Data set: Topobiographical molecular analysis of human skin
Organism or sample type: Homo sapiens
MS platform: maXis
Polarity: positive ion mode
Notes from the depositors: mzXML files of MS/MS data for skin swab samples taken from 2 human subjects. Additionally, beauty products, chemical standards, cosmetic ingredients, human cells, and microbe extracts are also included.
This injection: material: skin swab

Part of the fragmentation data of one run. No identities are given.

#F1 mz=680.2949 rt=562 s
365.136 100
337.106 41
366.138 25
338.108 9
594.510 3
367.138 3

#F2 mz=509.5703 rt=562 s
284.295 100
256.264 34
491.436 26
282.284 24
325.249 24
337.105 24
133.085 22
239.210 22
506.667 22
286.303 21

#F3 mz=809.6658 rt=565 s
365.137 100
283.262 95
366.142 38
173.151 36
801.098 30
232.195 23
115.112 22
231.194 20
177.112 19
284.264 19

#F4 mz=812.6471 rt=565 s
810.119 100
809.613 73
365.136 61
810.614 53
811.115 42
115.111 25
808.680 22
283.261 20
366.134 19
173.156 17

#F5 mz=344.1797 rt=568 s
163.076 100
105.032 52
164.079 25
309.201 12
251.155 9
327.203 9
106.035 9
121.100 9
342.259 8
107.967 8

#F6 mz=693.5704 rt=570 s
381.110 100
382.106 63
173.153 56
362.888 55
115.110 53
272.190 47
309.277 42
365.131 42
423.833 39
185.132 38

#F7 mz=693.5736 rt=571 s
255.235 100
115.111 86
281.248 81
685.008 67
117.091 63
381.112 60
365.126 47
309.283 42
116.069 36
214.151 34

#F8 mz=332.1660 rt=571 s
149.059 100
105.033 32
150.063 16
106.042 6
107.069 6
129.990 5
308.897 5
314.094 5
247.126 5
313.200 5

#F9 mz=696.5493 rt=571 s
694.029 100
693.529 77
694.535 48
309.276 43
365.139 36
695.024 30
115.112 30
272.193 25
173.154 25
685.516 23

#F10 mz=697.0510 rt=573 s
693.527 100
694.033 97
694.531 69
695.536 30
695.038 26
173.150 25
117.091 20
115.112 20
688.004 17
694.594 11

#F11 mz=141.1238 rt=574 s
112.087 100
105.914 15
98.076 14
128.959 13
98.970 12
101.987 12
113.089 12
100.958 11

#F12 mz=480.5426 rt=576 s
141.113 100
256.265 38
283.175 36
140.156 34
163.958 34
112.087 30
337.096 28
228.228 27
272.032 27
129.995 26
